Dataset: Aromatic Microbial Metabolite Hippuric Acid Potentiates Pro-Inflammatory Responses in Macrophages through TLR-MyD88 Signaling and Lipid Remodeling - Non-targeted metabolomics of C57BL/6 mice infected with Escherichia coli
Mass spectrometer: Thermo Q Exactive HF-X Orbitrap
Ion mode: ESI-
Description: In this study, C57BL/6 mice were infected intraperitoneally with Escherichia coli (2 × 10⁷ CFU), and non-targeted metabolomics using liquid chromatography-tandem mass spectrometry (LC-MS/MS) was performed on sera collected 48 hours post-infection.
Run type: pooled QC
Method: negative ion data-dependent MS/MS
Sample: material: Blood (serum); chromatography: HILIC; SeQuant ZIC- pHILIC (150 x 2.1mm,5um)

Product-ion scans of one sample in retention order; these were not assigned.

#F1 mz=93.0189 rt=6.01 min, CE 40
strong (>30%): 65.0396 74.9909 76.9876

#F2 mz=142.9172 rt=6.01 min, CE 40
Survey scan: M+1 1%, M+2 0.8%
strong (>30%): 62.8839 80.0459 80.9168

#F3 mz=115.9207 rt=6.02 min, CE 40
strong (>30%): 99.9257 115.9206
weak (<5%): 58.0058 110.0770

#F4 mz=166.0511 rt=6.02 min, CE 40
strong (>30%): 79.9574 166.0544
weak (<5%): 80.9652

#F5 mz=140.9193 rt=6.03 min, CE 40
strong (>30%): 58.5585 64.6461 78.9191 91.3764

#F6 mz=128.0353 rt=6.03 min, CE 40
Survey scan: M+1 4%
strong (>30%): 128.0354
medium (5-30%): 58.2532 66.2043 88.3538 110.0458

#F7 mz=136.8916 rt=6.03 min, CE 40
strong (>30%): 136.8919
weak (<5%): 70.9200 95.1252

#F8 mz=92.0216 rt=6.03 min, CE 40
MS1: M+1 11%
strong (>30%): 75.9902
medium (5-30%): 59.9671 60.9668 74.9908 92.0213

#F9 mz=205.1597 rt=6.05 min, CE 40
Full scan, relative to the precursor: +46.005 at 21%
strong (>30%): 205.1600
medium (5-30%): 162.0561
weak (<5%): 80.9165 125.9292 133.0660 143.9977 148.0537 166.0542 179.8650

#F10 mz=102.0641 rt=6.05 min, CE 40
strong (>30%): 73.0295 102.0642
medium (5-30%): 53.8975 85.9024 92.9776

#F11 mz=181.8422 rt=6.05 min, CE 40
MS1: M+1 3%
strong (>30%): 181.8423
medium (5-30%): 100.9258
weak (<5%): 78.9188 80.9168

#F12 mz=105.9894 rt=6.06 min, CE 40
strong (>30%): 59.9964 78.9591
medium (5-30%): 105.9896

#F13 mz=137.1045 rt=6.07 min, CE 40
strong (>30%): 137.1045
medium (5-30%): 50.4975 77.2445 110.2867
weak (<5%): 76.9624

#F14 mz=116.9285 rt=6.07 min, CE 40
strong (>30%): 100.9259
weak (<5%): 57.9175

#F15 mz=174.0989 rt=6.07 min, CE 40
strong (>30%): 156.0755 174.0989
medium (5-30%): 75.0129 78.9590 111.0821 155.9470 156.9462
weak (<5%): 57.0047 78.9189 98.0787

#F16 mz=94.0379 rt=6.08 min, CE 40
strong (>30%): 94.0379
medium (5-30%): 66.0348 76.9701
weak (<5%): 89.0031

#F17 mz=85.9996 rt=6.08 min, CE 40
strong (>30%): 85.9996
medium (5-30%): 69.6426

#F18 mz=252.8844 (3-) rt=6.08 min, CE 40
strong (>30%): 78.9189
weak (<5%): 53.3498 55.5786 61.9883 64.9532 137.8200 140.7961 157.6127 386.7997 431.4033

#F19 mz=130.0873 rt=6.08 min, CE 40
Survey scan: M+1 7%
strong (>30%): 130.0874
medium (5-30%): 70.5470 103.0473
weak (<5%): 71.7082

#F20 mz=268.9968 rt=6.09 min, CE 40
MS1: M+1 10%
strong (>30%): 80.9168
medium (5-30%): 187.0725
weak (<5%): 58.0296 59.0137 61.9883 78.9190 99.9255 115.9205 125.0725 127.0515 145.0622 151.9832 169.0615

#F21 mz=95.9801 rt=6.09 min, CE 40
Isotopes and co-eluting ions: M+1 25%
strong (>30%): 77.9696 95.9806
weak (<5%): 70.0825 76.9698

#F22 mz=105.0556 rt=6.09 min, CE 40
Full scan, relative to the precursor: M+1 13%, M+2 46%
strong (>30%): 56.2972

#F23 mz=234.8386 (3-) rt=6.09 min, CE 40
strong (>30%): 190.8490 220.1471
medium (5-30%): 208.8599
weak (<5%): 75.0086 85.0294 99.0086 99.9259 115.9206 156.8945 177.0926 178.0998 205.1230 216.8622 234.8393

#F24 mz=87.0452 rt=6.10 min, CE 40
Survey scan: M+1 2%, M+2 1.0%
strong (>30%): 87.0451
medium (5-30%): 78.9591
weak (<5%): 50.7042 54.5684 55.1453 74.0089

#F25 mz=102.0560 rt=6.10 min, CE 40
strong (>30%): 73.0295 102.0562

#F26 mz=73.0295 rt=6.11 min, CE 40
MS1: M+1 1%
strong (>30%): 73.0295
weak (<5%): 52.8655

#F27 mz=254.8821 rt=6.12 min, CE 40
strong (>30%): 80.9169
medium (5-30%): 78.9188
weak (<5%): 61.9885

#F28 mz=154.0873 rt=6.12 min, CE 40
strong (>30%): 85.0044 127.0262 154.0873
medium (5-30%): 66.0097
weak (<5%): 98.8642 102.0308

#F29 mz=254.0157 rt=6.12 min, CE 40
strong (>30%): 61.9882 80.9169
medium (5-30%): 78.9188 166.0537
weak (<5%): 78.9584 136.1003

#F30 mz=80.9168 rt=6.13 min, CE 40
strong (>30%): 80.9169
weak (<5%): 80.9652

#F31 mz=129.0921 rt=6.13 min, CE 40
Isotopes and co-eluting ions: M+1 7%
strong (>30%): 129.0921
medium (5-30%): 50.5036 59.3320 96.2954

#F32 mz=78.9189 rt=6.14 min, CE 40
strong (>30%): 78.9189
weak (<5%): 78.9587

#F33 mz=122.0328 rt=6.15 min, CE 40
strong (>30%): 94.0298 96.0370 122.0330

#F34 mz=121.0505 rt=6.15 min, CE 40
strong (>30%): 93.0346

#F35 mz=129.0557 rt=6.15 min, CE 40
strong (>30%): 57.4510 61.0051 73.4407 108.2777 118.3375 118.4254

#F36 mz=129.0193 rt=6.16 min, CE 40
strong (>30%): 129.0921

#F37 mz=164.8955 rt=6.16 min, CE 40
strong (>30%): 149.0095 164.8956
medium (5-30%): 74.9907 121.0297 147.8931 148.0488
weak (<5%): 72.0091 75.0086 80.9167 91.0219 93.0011 120.9094 136.0527 150.0330

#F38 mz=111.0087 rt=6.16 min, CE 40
strong (>30%): 65.9986 84.0022

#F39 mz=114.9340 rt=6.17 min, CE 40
strong (>30%): 114.9342
medium (5-30%): 97.9314
weak (<5%): 71.0506

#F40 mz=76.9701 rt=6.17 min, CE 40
strong (>30%): 76.9701
weak (<5%): 59.9672 59.9849

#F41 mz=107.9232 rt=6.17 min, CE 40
strong (>30%): 99.9258
medium (5-30%): 100.9260
weak (<5%): 51.7808 60.3043

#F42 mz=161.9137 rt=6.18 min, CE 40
strong (>30%): 115.9208
medium (5-30%): 161.9135
weak (<5%): 61.9883 99.9257 144.8915 160.0405

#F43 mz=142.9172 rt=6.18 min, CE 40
strong (>30%): 55.3070 57.8410 80.9167

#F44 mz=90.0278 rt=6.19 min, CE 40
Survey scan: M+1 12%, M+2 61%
strong (>30%): 90.0276
medium (5-30%): 74.9910

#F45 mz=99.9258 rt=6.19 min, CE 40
strong (>30%): 99.9259
weak (<5%): 55.9245 58.0298 78.3922 90.1421

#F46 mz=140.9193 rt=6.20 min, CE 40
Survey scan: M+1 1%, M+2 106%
strong (>30%): 78.9187 103.3654
medium (5-30%): 82.4281

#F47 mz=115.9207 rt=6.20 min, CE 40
strong (>30%): 99.9258 115.9208

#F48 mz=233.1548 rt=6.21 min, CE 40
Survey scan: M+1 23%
strong (>30%): 233.1550
medium (5-30%): 80.9169 151.0260
weak (<5%): 78.9188 83.0501 185.9616 214.9141

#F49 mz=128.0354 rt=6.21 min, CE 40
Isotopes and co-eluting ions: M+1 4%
strong (>30%): 128.0355
medium (5-30%): 78.9982 118.3313

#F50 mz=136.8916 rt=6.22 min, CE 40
strong (>30%): 136.8919
medium (5-30%): 50.0098 56.9950 57.0543

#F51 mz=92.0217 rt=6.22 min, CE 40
strong (>30%): 75.9902
medium (5-30%): 74.9908 75.9944 92.0215

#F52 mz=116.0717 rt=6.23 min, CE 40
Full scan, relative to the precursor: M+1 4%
strong (>30%): 99.9258
medium (5-30%): 116.0719

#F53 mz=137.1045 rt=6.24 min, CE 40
strong (>30%): 137.1047
medium (5-30%): 64.9681 108.0213

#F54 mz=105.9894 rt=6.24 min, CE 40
strong (>30%): 59.9964 78.9589
medium (5-30%): 94.0214

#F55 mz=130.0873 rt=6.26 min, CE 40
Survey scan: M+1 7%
strong (>30%): 130.0874
medium (5-30%): 59.9757

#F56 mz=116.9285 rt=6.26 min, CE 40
strong (>30%): 100.9260

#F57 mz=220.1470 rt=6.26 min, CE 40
strong (>30%): 205.1236 220.1473
medium (5-30%): 148.0531
weak (<5%): 55.0388 55.0443 55.0470 57.0344 59.0137 75.0088 85.0296 100.9333 115.9211 116.9284 177.1291

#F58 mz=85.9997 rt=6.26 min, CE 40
strong (>30%): 85.9997
medium (5-30%): 53.6946 61.7583 80.4809 82.6869

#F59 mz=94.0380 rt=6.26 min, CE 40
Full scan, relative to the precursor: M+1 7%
strong (>30%): 94.0380
medium (5-30%): 66.0348 76.9701
weak (<5%): 66.0431 86.1145

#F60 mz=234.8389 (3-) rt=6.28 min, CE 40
strong (>30%): 190.8490 220.1472
medium (5-30%): 208.8598
weak (<5%): 75.0086 78.9187 85.0293 100.9336 115.9205 156.8949 177.0921 178.1005 205.1239 216.8615 234.8418
